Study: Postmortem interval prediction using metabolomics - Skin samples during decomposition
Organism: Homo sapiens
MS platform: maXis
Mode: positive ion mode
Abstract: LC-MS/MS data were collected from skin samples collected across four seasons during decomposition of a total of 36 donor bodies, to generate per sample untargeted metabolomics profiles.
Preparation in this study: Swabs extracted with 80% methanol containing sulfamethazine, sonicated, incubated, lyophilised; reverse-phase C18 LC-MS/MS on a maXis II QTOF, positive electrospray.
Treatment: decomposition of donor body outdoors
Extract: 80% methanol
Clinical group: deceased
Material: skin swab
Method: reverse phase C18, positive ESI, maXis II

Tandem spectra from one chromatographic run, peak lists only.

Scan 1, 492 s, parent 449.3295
1) '175.115' '100'
2) '317.234' '57'
3) '389.320' '71'
4) '415.316' '62'
5) '415.352' '70'
6) '429.373' '57'
7) '435.490' '61'
8) '447.262' '62'
9) '447.325' '94'
10) '447.393' '62'

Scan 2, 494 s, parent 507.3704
1) '109.062' '13'
2) '123.114' '13'
3) '195.098' '26'
4) '197.124' '13'
5) '229.141' '14'
6) '249.083' '26'
7) '257.252' '20'
8) '285.253' '20'
9) '311.307' '13'
10) '507.367' '100'

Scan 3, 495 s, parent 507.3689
1) '175.149' '6'
2) '227.123' '8'
3) '283.176' '6'
4) '285.221' '6'
5) '429.884' '8'
6) '488.357' '6'
7) '489.382' '7'
8) '505.321' '12'
9) '505.399' '9'
10) '507.365' '100'

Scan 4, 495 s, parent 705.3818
1) '175.130' '34'
2) '233.179' '16'
3) '361.158' '23'
4) '365.114' '23'
5) '365.157' '19'
6) '447.198' '16'
7) '649.304' '23'
8) '703.462' '20'
9) '703.517' '32'
10) '705.377' '100'

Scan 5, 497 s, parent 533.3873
1) '175.064' '10'
2) '181.124' '6'
3) '195.087' '7'
4) '251.127' '17'
5) '265.112' '7'
6) '339.315' '6'
7) '419.695' '7'
8) '531.343' '7'
9) '531.382' '14'
10) '533.382' '100'

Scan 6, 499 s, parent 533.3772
1) '195.098' '13'
2) '225.174' '11'
3) '252.129' '7'
4) '273.186' '7'
5) '319.227' '11'
6) '337.267' '7'
7) '377.856' '7'
8) '531.245' '7'
9) '531.385' '18'
10) '533.380' '100'

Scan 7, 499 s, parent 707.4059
1) '115.071' '10'
2) '117.091' '22'
3) '175.133' '24'
4) '233.177' '15'
5) '289.198' '4'
6) '365.140' '6'
7) '483.343' '6'
8) '651.328' '5'
9) '705.373' '5'
10) '707.399' '100'

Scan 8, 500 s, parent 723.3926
1) '117.090' '14'
2) '189.090' '7'
3) '251.135' '9'
4) '465.198' '7'
5) '505.339' '8'
6) '563.379' '9'
7) '611.257' '7'
8) '667.318' '26'
9) '721.372' '9'
10) '723.387' '100'

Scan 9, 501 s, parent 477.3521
1) '175.154' '6'
2) '185.068' '6'
3) '187.053' '9'
4) '197.051' '5'
5) '221.148' '6'
6) '226.180' '6'
7) '251.167' '7'
8) '303.235' '5'
9) '461.338' '8'
10) '477.354' '100'

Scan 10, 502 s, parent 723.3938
1) '261.117' '7'
2) '337.106' '70'
3) '425.073' '11'
4) '611.302' '8'
5) '667.288' '12'
6) '667.341' '17'
7) '668.322' '7'
8) '720.517' '11'
9) '721.501' '10'
10) '723.392' '100'

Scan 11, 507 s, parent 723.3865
1) '499.132' '6'
2) '521.271' '4'
3) '555.190' '4'
4) '555.229' '4'
5) '611.259' '5'
6) '667.327' '13'
7) '668.324' '3'
8) '721.390' '7'
9) '721.501' '5'
10) '723.392' '100'

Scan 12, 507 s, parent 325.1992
1) '163.066' '77'
2) '175.989' '100'
3) '265.133' '86'
4) '269.075' '76'
5) '295.093' '77'
6) '322.723' '32'
7) '323.193' '71'
8) '323.329' '87'

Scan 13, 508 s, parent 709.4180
1) '117.093' '14'
2) '173.113' '13'
3) '283.156' '11'
4) '349.325' '13'
5) '365.132' '31'
6) '652.334' '11'
7) '706.521' '11'
8) '707.258' '14'
9) '707.399' '100'
10) '707.487' '49'

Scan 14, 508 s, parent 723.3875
1) '409.132' '3'
2) '465.196' '7'
3) '522.260' '3'
4) '537.186' '4'
5) '555.211' '6'
6) '611.279' '10'
7) '612.268' '5'
8) '667.325' '12'
9) '668.308' '5'
10) '723.393' '100'

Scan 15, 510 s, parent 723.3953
1) '465.207' '4'
2) '481.117' '4'
3) '555.193' '4'
4) '611.268' '5'
5) '667.327' '9'
6) '668.329' '5'
7) '720.492' '4'
8) '720.537' '4'
9) '721.405' '4'
10) '723.395' '100'

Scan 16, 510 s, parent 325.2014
1) '138.007' '7'
2) '145.099' '7'
3) '186.191' '9'
4) '193.127' '8'
5) '212.871' '7'
6) '269.155' '17'
7) '306.236' '7'
8) '322.026' '7'
9) '323.263' '9'
10) '325.200' '100'

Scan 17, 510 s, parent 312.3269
1) '149.064' '100'
2) '209.089' '48'
3) '294.300' '51'
4) '295.219' '16'
5) '310.310' '44'

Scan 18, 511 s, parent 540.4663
1) '138.091' '22'
2) '151.065' '17'
3) '172.147' '18'
4) '235.132' '16'
5) '293.214' '17'
6) '459.281' '17'
7) '521.411' '23'
8) '523.424' '19'
9) '538.574' '17'
10) '540.464' '100'

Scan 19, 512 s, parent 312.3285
1) '149.057' '94'
2) '165.024' '100'
3) '195.100' '49'
4) '310.217' '46'

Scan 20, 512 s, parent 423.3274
1) '121.098' '98'
2) '147.134' '82'
3) '162.977' '85'
4) '180.992' '82'
5) '190.135' '85'
6) '191.180' '85'
7) '231.144' '86'
8) '231.213' '98'
9) '277.299' '100'
10) '421.353' '89'

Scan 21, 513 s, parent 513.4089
1) '101.059' '13'
2) '106.850' '10'
3) '167.105' '12'
4) '179.102' '9'
5) '209.120' '15'
6) '215.136' '9'
7) '311.282' '11'
8) '493.369' '24'
9) '511.389' '24'
10) '513.406' '100'

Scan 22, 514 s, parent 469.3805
1) '106.084' '11'
2) '242.210' '17'
3) '261.117' '6'
4) '270.242' '32'
5) '288.246' '7'
6) '293.283' '9'
7) '298.279' '18'
8) '299.280' '8'
9) '429.378' '11'
10) '469.381' '100'

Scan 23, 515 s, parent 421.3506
1) '121.097' '10'
2) '175.110' '11'
3) '175.151' '16'
4) '179.136' '10'
5) '180.981' '16'
6) '208.140' '11'
7) '217.154' '12'
8) '225.177' '10'
9) '403.350' '13'
10) '421.349' '100'

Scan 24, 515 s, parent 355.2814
1) '126.128' '16'
2) '128.146' '13'
3) '139.099' '13'
4) '207.127' '12'
5) '296.206' '13'
6) '353.318' '8'
7) '355.282' '100'

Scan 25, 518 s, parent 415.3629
1) '95.090' '27'
2) '97.066' '26'
3) '137.120' '26'
4) '159.117' '24'
5) '185.150' '23'
6) '205.157' '26'
7) '275.112' '23'
8) '413.327' '59'
9) '413.373' '26'
10) '415.362' '100'

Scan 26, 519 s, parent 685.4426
1) '101.101' '31'
2) '115.076' '47'
3) '117.092' '65'
4) '118.092' '32'
5) '157.122' '30'
6) '175.132' '100'
7) '184.172' '35'
8) '233.173' '45'
9) '407.305' '38'
10) '683.485' '27'

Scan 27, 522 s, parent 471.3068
1) '107.081' '12'
2) '109.095' '12'
3) '147.106' '13'
4) '161.121' '12'
5) '261.112' '10'
6) '288.258' '13'
7) '299.233' '10'
8) '326.254' '11'
9) '469.360' '17'
10) '471.308' '100'

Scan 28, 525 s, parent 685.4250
1) '99.080' '10'
2) '117.094' '42'
3) '118.097' '11'
4) '175.136' '61'
5) '233.170' '20'
6) '251.191' '13'
7) '291.221' '11'
8) '349.255' '10'
9) '683.511' '10'
10) '685.434' '100'

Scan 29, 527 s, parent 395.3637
1) '107.093' '22'
2) '109.050' '23'
3) '121.104' '18'
4) '127.031' '35'
5) '139.079' '18'
6) '274.253' '21'
7) '295.226' '21'
8) '393.285' '41'
9) '393.346' '59'
10) '395.364' '100'

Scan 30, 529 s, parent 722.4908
1) '383.143' '32'
2) '439.212' '32'
3) '495.217' '31'
4) '495.259' '36'
5) '496.243' '44'
6) '551.330' '75'
7) '607.386' '46'
8) '663.461' '100'
9) '664.440' '54'
10) '685.426' '29'

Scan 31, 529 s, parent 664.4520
1) '383.142' '89'
2) '439.197' '86'
3) '495.238' '68'
4) '495.269' '98'
5) '496.249' '50'
6) '551.298' '80'
7) '551.329' '78'
8) '607.345' '33'
9) '607.389' '49'
10) '664.449' '100'

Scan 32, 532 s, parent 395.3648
1) '80.947' '9'
2) '95.085' '16'
3) '108.085' '9'
4) '133.105' '13'
5) '145.103' '12'
6) '147.113' '10'
7) '159.113' '20'
8) '309.312' '48'
9) '393.264' '10'
10) '395.370' '100'

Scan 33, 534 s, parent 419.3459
1) '149.027' '4'
2) '213.173' '2'
3) '239.151' '2'
4) '271.260' '2'
5) '292.155' '2'
6) '331.296' '3'
7) '385.340' '2'
8) '417.308' '4'
9) '417.393' '3'
10) '419.351' '100'

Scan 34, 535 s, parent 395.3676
1) '109.062' '15'
2) '111.111' '17'
3) '159.116' '29'
4) '173.138' '19'
5) '183.179' '13'
6) '309.318' '32'
7) '337.107' '15'
8) '345.297' '13'
9) '393.361' '15'
10) '395.371' '100'

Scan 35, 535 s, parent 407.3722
1) '95.088' '15'
2) '121.099' '18'
3) '125.141' '18'
4) '171.124' '15'
5) '191.181' '48'
6) '203.181' '100'
7) '269.219' '23'
8) '323.277' '18'
9) '405.312' '26'
10) '407.377' '39'

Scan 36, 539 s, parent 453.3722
1) '141.112' '18'
2) '187.155' '20'
3) '189.155' '27'
4) '203.179' '46'
5) '204.183' '27'
6) '213.159' '32'
7) '285.271' '19'
8) '393.300' '24'
9) '415.437' '21'
10) '453.366' '100'

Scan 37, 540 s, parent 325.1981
1) '124.090' '12'
2) '135.105' '11'
3) '149.138' '11'
4) '165.129' '9'
5) '181.078' '12'
6) '212.998' '12'
7) '267.153' '11'
8) '269.094' '15'
9) '323.311' '11'
10) '325.201' '100'

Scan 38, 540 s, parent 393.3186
1) '163.147' '22'
2) '173.131' '32'
3) '181.126' '23'
4) '268.152' '20'
5) '268.184' '62'
6) '269.192' '24'
7) '333.300' '32'
8) '337.109' '23'
9) '379.327' '21'
10) '393.317' '100'

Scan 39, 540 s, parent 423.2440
1) '113.132' '25'
2) '180.990' '100'
3) '191.181' '24'
4) '231.213' '22'
5) '237.047' '45'
6) '245.230' '28'
7) '255.070' '27'
8) '311.129' '38'
9) '368.183' '28'
10) '421.348' '44'

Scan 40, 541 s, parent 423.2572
1) '133.084' '26'
2) '180.951' '33'
3) '180.985' '100'
4) '203.186' '34'
5) '237.048' '30'
6) '293.109' '61'
7) '350.187' '31'
8) '367.194' '37'
9) '421.346' '27'
10) '423.253' '64'

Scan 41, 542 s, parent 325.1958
1) '99.049' '16'
2) '137.139' '14'
3) '149.060' '9'
4) '155.005' '13'
5) '210.167' '13'
6) '307.171' '9'
7) '307.263' '14'
8) '323.148' '10'
9) '323.223' '14'
10) '325.198' '100'

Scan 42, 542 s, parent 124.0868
1) '123.086' '4'
2) '124.051' '10'
3) '124.090' '100'

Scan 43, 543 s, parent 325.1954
1) '111.119' '84'
2) '137.989' '78'
3) '213.056' '60'
4) '235.251' '75'
5) '269.087' '76'
6) '269.137' '72'
7) '308.277' '56'
8) '309.125' '100'
9) '323.234' '63'
10) '323.320' '94'

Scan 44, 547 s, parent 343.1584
1) '105.030' '18'
2) '163.074' '100'
3) '164.078' '31'
4) '267.100' '15'
5) '275.205' '15'
6) '325.178' '10'

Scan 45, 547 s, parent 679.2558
1) '139.070' '9'
2) '174.150' '13'
3) '189.175' '10'
4) '243.098' '9'
5) '261.257' '12'
6) '335.234' '14'
7) '337.107' '70'
8) '338.107' '23'
9) '365.133' '100'
10) '366.138' '26'

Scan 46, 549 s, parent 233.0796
1) '232.828' '8'
2) '233.020' '15'
3) '233.077' '100'

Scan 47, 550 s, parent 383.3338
1) '109.080' '9'
2) '133.099' '12'
3) '164.129' '8'
4) '194.106' '8'
5) '199.157' '12'
6) '247.223' '8'
7) '327.069' '7'
8) '366.395' '8'
9) '381.412' '9'
10) '383.333' '100'

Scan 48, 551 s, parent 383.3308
1) '95.086' '100'
2) '157.103' '46'
3) '163.148' '68'
4) '226.029' '40'
5) '231.170' '54'
6) '247.248' '50'
7) '253.259' '55'
8) '281.132' '45'
9) '367.282' '54'
10) '367.341' '40'

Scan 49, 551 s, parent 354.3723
1) '175.123' '13'
2) '182.169' '16'
3) '352.328' '10'
4) '352.864' '9'
5) '354.369' '100'

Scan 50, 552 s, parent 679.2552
1) '119.067' '8'
2) '163.062' '9'
3) '239.171' '9'
4) '239.239' '9'
5) '337.107' '81'
6) '338.112' '10'
7) '365.136' '100'
8) '366.081' '11'
9) '366.132' '27'
10) '384.334' '8'

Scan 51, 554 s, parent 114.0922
1) '88.365' '11'
2) '114.092' '100'

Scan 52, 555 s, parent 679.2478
1) '98.117' '10'
2) '283.263' '17'
3) '337.108' '54'
4) '338.115' '21'
5) '365.137' '100'
6) '366.119' '28'
7) '366.141' '20'
8) '383.231' '12'
9) '676.596' '14'
10) '677.496' '12'

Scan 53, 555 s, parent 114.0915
1) '110.192' '6'
2) '114.092' '100'

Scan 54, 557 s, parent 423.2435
1) '86.052' '17'
2) '93.066' '21'
3) '180.992' '100'
4) '195.113' '15'
5) '237.046' '20'
6) '271.259' '16'
7) '293.116' '44'
8) '311.126' '54'
9) '367.190' '20'
10) '421.353' '43'

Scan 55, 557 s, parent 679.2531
1) '176.136' '9'
2) '284.252' '14'
3) '337.107' '51'
4) '338.111' '12'
5) '365.141' '100'
6) '366.144' '21'
7) '394.242' '9'
8) '451.311' '10'
9) '509.178' '10'
10) '677.634' '10'

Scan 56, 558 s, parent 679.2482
1) '173.141' '10'
2) '283.268' '28'
3) '284.268' '10'
4) '337.113' '57'
5) '338.088' '10'
6) '338.115' '10'
7) '365.034' '9'
8) '365.139' '100'
9) '366.133' '17'
10) '676.529' '11'

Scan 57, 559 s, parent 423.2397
1) '83.089' '19'
2) '143.089' '26'
3) '180.983' '100'
4) '293.116' '39'
5) '325.293' '19'
6) '349.177' '22'
7) '367.185' '27'
8) '407.392' '18'
9) '421.233' '20'
10) '421.359' '35'

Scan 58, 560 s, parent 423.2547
1) '162.981' '27'
2) '180.998' '100'
3) '195.119' '25'
4) '237.054' '38'
5) '293.116' '26'
6) '311.113' '30'
7) '349.065' '26'
8) '350.184' '27'
9) '421.262' '29'
10) '423.249' '78'

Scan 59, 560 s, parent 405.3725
1) '101.061' '25'
2) '140.065' '26'
3) '151.132' '21'
4) '163.080' '41'
5) '167.100' '20'
6) '195.139' '18'
7) '215.145' '25'
8) '293.196' '15'
9) '388.210' '18'
10) '405.372' '100'

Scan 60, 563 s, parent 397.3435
1) '81.073' '34'
2) '95.085' '32'
3) '133.096' '38'
4) '175.100' '37'
5) '205.192' '28'
6) '211.073' '41'
7) '213.168' '34'
8) '261.258' '34'
9) '377.230' '34'
10) '395.368' '100'

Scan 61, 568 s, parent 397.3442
1) '129.068' '56'
2) '147.123' '42'
3) '148.065' '54'
4) '159.123' '52'
5) '166.134' '49'
6) '177.164' '46'
7) '223.128' '44'
8) '338.109' '42'
9) '395.333' '55'
10) '395.369' '100'

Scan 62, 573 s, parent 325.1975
1) '114.094' '18'
2) '124.090' '16'
3) '193.060' '19'
4) '286.688' '7'
5) '303.020' '11'
6) '323.163' '15'
7) '325.196' '100'

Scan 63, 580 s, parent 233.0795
1) '192.118' '11'
2) '233.077' '100'

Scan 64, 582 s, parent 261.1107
1) '260.775' '5'
2) '261.043' '14'
3) '261.110' '100'
4) '261.409' '5'

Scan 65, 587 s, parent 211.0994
1) '105.032' '33'
2) '149.061' '100'
3) '150.059' '22'
4) '175.070' '14'

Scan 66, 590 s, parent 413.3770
1) '97.066' '10'
2) '109.065' '14'
3) '153.157' '6'
4) '172.131' '8'
5) '233.057' '5'
6) '255.212' '8'
7) '283.981' '5'
8) '395.379' '6'
9) '396.290' '7'
10) '413.372' '100'

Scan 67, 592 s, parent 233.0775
1) '186.390' '8'
2) '233.077' '100'

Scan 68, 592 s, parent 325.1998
1) '213.042' '8'
2) '228.895' '8'
3) '261.899' '6'
4) '325.202' '100'

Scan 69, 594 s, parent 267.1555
1) '223.157' '10'
2) '249.125' '6'
3) '251.200' '7'
4) '263.221' '6'
5) '267.152' '100'

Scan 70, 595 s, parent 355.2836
1) '190.903' '6'
2) '216.915' '6'
3) '218.920' '15'
4) '226.972' '8'
5) '255.078' '6'
6) '287.245' '7'
7) '353.053' '9'
8) '353.241' '6'
9) '353.283' '11'
10) '355.281' '100'

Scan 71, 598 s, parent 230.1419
1) '105.033' '21'
2) '125.968' '8'
3) '148.987' '6'
4) '151.062' '6'
5) '154.986' '8'
6) '182.987' '7'
7) '187.985' '6'
8) '189.118' '5'
9) '195.103' '7'
10) '230.140' '100'

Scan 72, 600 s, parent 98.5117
1) '81.923' '78'
2) '87.006' '79'
3) '96.988' '100'
4) '97.010' '41'

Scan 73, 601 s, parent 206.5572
1) '105.034' '100'
2) '107.063' '12'
3) '123.106' '12'
4) '125.987' '14'
5) '143.977' '14'
6) '143.995' '12'
7) '162.016' '32'
8) '181.012' '18'
9) '182.971' '14'
10) '197.011' '15'
